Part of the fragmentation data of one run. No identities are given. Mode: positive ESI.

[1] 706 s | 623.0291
623.0378:100 540.0087:90 620.7010:81 300.3280:38 477.9870:33 393.9751:24 475.9888:21 558.0253:19 413.9760:16 269.9404:15 290.9331:15 455.9897:14 541.0112:14 340.3689:12 288.9927:11 331.9535:11 287.9458:10 349.9577:10 456.9894:9 99.0864:9 620.6047:8 329.9768:8

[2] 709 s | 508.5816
508.5801:100 284.3369:9 506.3448:8 506.5526:7 339.3758:6 243.2839:6 181.0902:6 318.2349:6 209.0682:5 280.1571:5 147.0186:5

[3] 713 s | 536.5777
536.5731:100 282.2796:18 284.2963:12 283.2854:7 281.2932:6 256.2863:5 478.5529:5 285.2964:4 133.9801:3 269.9706:3 456.1598:3 392.4208:3 241.0578:3 327.1291:3 384.4123:3 520.5450:3 237.1157:3 152.1605:3 299.3009:3 111.0814:3 283.2484:3 418.4469:3

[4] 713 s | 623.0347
623.0338:100 620.7048:95 540.0042:95 477.9881:55 300.3209:42 558.0159:41 455.9878:38 475.9911:37 541.0156:24 621.4163:21 290.9359:19 340.3929:16 620.6066:15 478.9821:15 457.9791:14 331.9519:13 413.9815:12 393.9718:11 245.9377:11 351.9569:11 274.9326:11 292.9537:10

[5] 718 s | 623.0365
620.7061:100 623.0285:88 540.0067:54 477.9886:52 475.9909:40 300.3292:31 558.0186:24 413.9767:22 415.9710:22 621.4123:18 455.9810:18 393.9702:17 301.3287:16 541.0058:15 287.9431:15 351.9713:14 290.9193:13 289.9474:13 267.9383:11 255.1104:10 285.9458:10 311.9494:10

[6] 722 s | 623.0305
540.0098:100 623.0298:95 620.7062:88 477.9889:35 558.0184:33 455.9877:29 300.3232:28 475.9886:25 393.9679:23 415.9700:23 621.4182:15 541.0059:15 413.9785:14 331.9528:14 289.9392:11 125.9970:11 269.9397:11 291.9357:9 373.9532:8 270.9834:8 311.2941:8 457.9821:8

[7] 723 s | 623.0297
540.0093:100 620.7060:93 558.0173:54 477.9857:44 475.9908:27 621.4182:22 331.9567:22 393.9686:17 300.3312:15 620.6254:15 455.9926:15 540.9929:14 274.9342:13 351.9529:12 415.9691:12 125.9921:10 413.9734:10 365.2314:10 458.9879:10 457.9770:9 186.9836:9 309.3468:8

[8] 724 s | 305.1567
305.1577:100 212.2276:8 303.1740:6 232.0150:6 194.0862:5 205.0470:5 289.2679:5 200.9781:4 266.1503:4 238.1369:4 142.0611:4 214.2204:4 248.1686:4 261.1562:4

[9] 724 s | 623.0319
623.0304:100 540.0047:91 620.7035:85 477.9882:76 393.9727:34 558.0194:30 621.4213:30 300.3275:29 415.9735:28 541.0128:28 475.9882:24 413.9805:16 455.9839:15 309.9544:15 311.9462:15 351.9559:15 395.9544:14 620.6069:9 331.9579:9 293.1335:8 245.9294:8 287.9562:8

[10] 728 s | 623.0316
623.0308:100 540.0061:83 477.9885:29 558.0191:27 393.9695:22 475.9901:21 620.7014:16 455.9840:16 331.9537:12 351.9525:11 541.0088:11 413.9748:9 204.9765:8 415.9736:7 245.9424:6 621.4335:6 269.9315:6 478.9832:5 329.9531:4 287.9450:4 333.9458:4 414.9738:4

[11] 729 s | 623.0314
623.0322:100 540.0073:96 558.0178:36 477.9894:34 393.9680:30 475.9946:23 455.9879:23 415.9751:22 413.9802:17 289.9434:14 331.9526:13 541.0098:11 395.9648:9 620.7043:9 457.9833:8 351.9605:7 353.9544:7 287.9487:7 559.0204:6 290.9297:6 478.9820:6 291.9345:5

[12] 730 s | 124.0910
124.0908:100 122.1012:19 121.0929:11 107.0629:5

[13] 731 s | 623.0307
623.0334:100 540.0071:91 477.9883:52 558.0186:36 475.9948:28 393.9712:25 455.9864:21 413.9738:20 415.9735:16 331.9547:15 541.0101:15 351.9595:11 289.9430:10 620.7048:8 395.9688:7 349.9642:7 353.9526:7 457.9840:6 245.9364:6 478.9957:6 559.0245:6 287.9484:6

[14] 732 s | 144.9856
121.9713:100 123.9694:25 103.9601:17 133.9646:8 105.9581:6 131.9649:6 142.0437:5

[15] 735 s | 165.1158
124.0903:100 163.1012:25 148.0903:25 107.0643:21 123.0844:13 125.0827:13 147.0965:12 149.0755:11 122.0738:10 108.0733:7 108.0567:6 138.0453:6 121.0912:5 97.0747:5 121.0705:5 122.1024:5 132.0706:4 136.0891:4

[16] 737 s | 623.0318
623.0331:100 540.0068:93 477.9897:40 558.0172:29 475.9915:17 393.9695:17 455.9873:16 415.9739:14 413.9777:10 351.9616:10 541.0127:9 457.9782:9 331.9518:8 289.9457:7 290.9281:6 287.9454:5 478.9949:5 245.9361:5 559.0132:5 329.9559:4

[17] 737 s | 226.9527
148.0903:100 184.2120:79 149.0877:67 124.0949:63 156.9795:63 107.0686:46 119.9798:45 133.9651:44 184.1648:39 189.1191:35 138.9673:33 126.9680:31 154.9675:31 225.1129:31 117.9839:28 121.0824:28 157.9751:27 179.9536:27 149.1388:26 118.9771:25

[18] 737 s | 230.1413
230.1405:100 124.0909:39 148.0898:27 189.1162:16 107.0647:15 149.0844:14 172.0903:5 125.0964:2 190.1194:2

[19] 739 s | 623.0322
623.0310:100 540.0049:94 477.9883:42 558.0153:36 455.9876:21 475.9941:20 393.9710:20 415.9719:14 413.9750:11 541.0094:10 331.9537:10 351.9577:8 457.9794:7 289.9430:6 287.9448:6 478.9893:5 353.9557:5 333.9482:4 373.9651:4 559.0262:4

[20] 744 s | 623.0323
540.0056:100 623.0311:98 477.9886:43 558.0164:35 475.9915:27 393.9692:25 455.9866:24 415.9719:17 413.9765:14 331.9529:14 541.0102:13 351.9604:11 289.9422:10 457.9830:7 353.9539:6 287.9500:6 290.9274:6 373.9648:5 291.9388:5 478.9872:5 333.9491:5 559.0192:5

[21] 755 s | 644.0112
644.0110:100 602.0247:22 622.0213:9 434.5264:9 340.8789:9 507.6590:9 185.9514:9 244.9271:8 387.0918:8 603.0391:8 516.7242:8 326.8134:7 360.8439:7 479.5822:7 240.0732:7 340.7987:7 254.8994:7 113.9888:7 550.6539:7 368.1118:7 187.9499:6 234.0074:6

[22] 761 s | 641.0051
602.0243:100 641.0114:24 603.0380:14 622.0317:13 594.6145:7 201.8862:7 620.3401:6 520.0222:6 353.8058:6 302.9633:5 380.8902:5 214.9275:5 448.7877:5 521.8708:5 559.0375:4

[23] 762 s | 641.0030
602.0256:100 603.0297:22 622.0242:17 582.0095:13 640.9995:12 517.9929:10 611.5978:7 434.7228:6 478.3023:6 583.4297:6 496.9866:6 520.7135:5 169.9486:5 228.9499:5 162.9242:5 540.0179:5 596.7134:5 276.9839:5 562.0038:5 623.0694:5 503.7846:5 542.0052:5

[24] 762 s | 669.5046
622.0303:100 602.0187:14 623.0369:12 649.9857:7 539.9943:6 460.1316:4

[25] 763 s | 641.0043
602.0265:100 641.0051:20 603.0361:15 622.0409:12 393.9734:8 539.9940:8 518.0046:7 310.9853:7 203.0396:6 284.9329:6 601.8951:6 604.0320:6 372.8643:6 596.2292:5 637.9587:5 229.0087:5 541.6913:5 604.0680:5 527.2685:5 553.7761:5 631.3846:4 353.0449:4

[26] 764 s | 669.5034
622.0266:100 602.0224:24 623.0369:14 540.0018:11 520.0049:6 624.0350:6 603.0143:5 582.0089:5 639.4696:5 641.0093:4

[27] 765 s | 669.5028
622.0278:100 602.0254:25 623.0331:16 540.0059:14 641.0095:7 648.9908:6 603.0327:5 582.0143:5 519.9935:4

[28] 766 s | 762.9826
695.9741:100 677.9639:96 721.9630:57 602.0179:45 739.9686:44 540.0031:39 622.0280:34 675.9686:21 678.9594:20 705.9761:19 740.9789:18 603.0333:16 696.9803:14 439.9853:14 520.0079:13 455.9891:13 711.9580:12 502.0131:11 693.9813:11 331.9385:10 695.0136:10 371.9691:9

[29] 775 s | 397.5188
151.9822:100 133.9723:77 115.9639:24 131.9778:19 373.9597:19 113.9679:12 333.9487:11 393.9727:10 247.9343:8 375.9504:8 326.9819:8 245.9362:7 175.9838:7 126.9731:7 305.9811:7 168.0042:6 395.9626:6 337.2027:6 371.9629:6 117.9634:6 329.0175:6 129.9815:6

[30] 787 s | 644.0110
644.0165:100 602.0276:60 582.0101:8 540.0187:8 452.9211:8 603.0207:8 619.9720:7 312.8232:7 264.9939:6 233.0044:6 391.9626:6 354.0140:6 470.0111:6 453.7353:6 640.6414:6 477.9860:6 484.6670:6 641.9883:6 639.0101:5 310.9946:5 147.9956:5 518.0220:5

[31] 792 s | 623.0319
623.0322:100 540.0065:98 477.9899:39 558.0179:34 475.9933:24 393.9705:23 455.9871:19 415.9727:16 413.9780:15 541.0099:12 331.9538:11 351.9598:8 457.9830:7 289.9438:7 559.0187:5 478.9892:5 353.9563:4 269.9374:4 290.9290:4 373.9639:4 329.9573:4

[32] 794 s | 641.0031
602.0195:100 603.0207:14 582.0148:6 602.9271:6 528.0708:6 191.0426:6 540.9294:5 350.1112:5 566.7628:5 583.0031:5 123.9949:5 416.2940:5 194.1187:5 492.9787:5 457.6780:4

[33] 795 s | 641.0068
602.0171:100 540.0060:23 641.0045:20 518.0093:19 603.0441:17 582.0236:11 541.9572:6 480.6694:6 186.9662:6 631.4807:6 561.9961:5 125.9939:5 274.0541:5 541.9931:5

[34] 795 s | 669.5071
622.0306:100 623.0308:27 602.0148:17 539.9997:6

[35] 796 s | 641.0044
602.0269:100 603.0265:26 582.0290:15 602.9879:15 473.0128:11 540.0121:10 330.9172:8 329.2347:7 502.1053:7 349.9534:7 525.2085:6 394.9236:6 602.9154:6 467.7696:6 601.9099:6 538.0118:6 486.9642:5

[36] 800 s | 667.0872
622.0293:100 540.0087:18 623.0389:15 602.0311:6 393.9651:5 477.9865:4 558.0366:4

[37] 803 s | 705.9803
644.0066:100 705.9841:44 602.0182:41 645.0351:13 518.0074:11 582.0247:10 603.0285:9 685.9723:9 646.0203:9 539.9967:7 568.8300:7 188.0172:6 247.0990:6 581.9832:6 330.9613:6 161.0503:6 648.6879:5 561.6507:5 458.0171:5 351.1834:5 365.1278:5

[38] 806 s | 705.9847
644.0120:100 602.0184:47 705.9824:40 645.0120:24 622.0304:17 657.9864:9 518.0065:9 685.9719:9 603.0143:8 583.0303:7 582.0352:7 522.0215:6 639.9651:6 583.7912:6 644.9741:6 192.9478:6 540.0005:5 444.1705:5 637.9836:5

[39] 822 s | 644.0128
602.0237:100 644.0120:42 582.0183:26 518.0108:20 521.9956:15 603.0245:15 393.9669:14 455.9909:12 637.9763:11 538.0141:11 268.9858:10 562.0108:9 435.9838:9 542.0089:9 617.9675:7 619.9684:6 539.9988:6 254.9311:6 371.9701:6 373.9560:6 391.9713:6 457.9883:5

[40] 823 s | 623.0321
623.0316:100 540.0056:93 477.9891:37 558.0172:34 475.9935:22 393.9697:21 455.9866:18 413.9768:14 415.9718:14 331.9529:11 541.0080:10 351.9599:8 289.9435:6 457.9830:6 353.9536:5 559.0186:5 395.9655:4 478.9877:4 290.9285:4

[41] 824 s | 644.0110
644.0115:100 602.0224:45 407.9234:12 603.0229:12 582.0140:11 540.0110:11 126.0027:9 326.8638:7 146.0049:7 292.9208:6 557.8171:6 125.0357:6 266.9567:6 446.8818:6 310.9248:6 599.9471:6 360.3149:6 436.9731:6 562.0157:6 202.9781:6 324.9781:6 291.9644:5

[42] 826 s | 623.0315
540.0052:100 623.0316:95 477.9885:39 558.0165:35 475.9933:23 455.9873:21 393.9702:20 413.9758:15 415.9710:14 331.9539:12 541.0095:12 351.9594:9 289.9431:7 457.9857:6 353.9558:5 478.9876:5 395.9659:4 269.9370:4 559.0193:4 333.9492:4 125.9958:4

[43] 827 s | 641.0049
602.0240:100 641.0073:17 603.0333:14 582.0179:12 456.9879:6 540.0178:5 319.1543:5 542.0152:5 290.9769:4 601.1996:4

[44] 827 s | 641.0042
602.0204:100 637.9849:11 603.0428:7 604.0395:6 455.9815:6 582.0212:5 601.9509:5 602.9807:5 506.3161:4 502.8911:4 363.1060:4 349.0174:4 176.0503:4

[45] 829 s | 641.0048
602.0217:100 640.9968:13 517.9990:11 540.0086:9 455.9846:8 603.0305:8 542.0079:7 582.0206:6 637.9859:5 622.0216:5 373.9665:5 411.0471:5 340.9552:5

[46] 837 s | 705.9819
644.0096:100 602.0211:49 705.9869:33 645.0197:22 622.0215:11 582.0189:9 685.9809:6 102.9760:6 518.0098:5 386.9200:5 563.8449:5 373.9693:5 189.0001:5 379.1028:4 304.1583:4 320.9880:4

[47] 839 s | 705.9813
644.0148:100 602.0233:45 705.9836:42 622.0280:27 645.0170:17 603.0281:13 517.9938:10 685.9750:10 501.2249:7 678.0300:7 582.0212:6 297.0399:6 657.9806:5 687.2610:5 660.0002:5 693.9014:5 487.1077:5 538.1016:5 539.9979:5

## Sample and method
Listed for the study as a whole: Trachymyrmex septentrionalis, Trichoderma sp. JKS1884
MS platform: maXis
Study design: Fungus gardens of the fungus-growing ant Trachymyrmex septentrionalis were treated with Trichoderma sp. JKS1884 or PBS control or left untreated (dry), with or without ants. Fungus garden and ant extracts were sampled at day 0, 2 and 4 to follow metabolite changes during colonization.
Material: fungus garden
Extract: dichloromethane:methanol 2:1
Treatment: PBS control
Time: day 4
Dataset: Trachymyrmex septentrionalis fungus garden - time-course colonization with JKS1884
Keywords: Fungal garden, Ants, Trachymyrmex septentrionalis, Fungus-growing ants, Trichoderma sp.
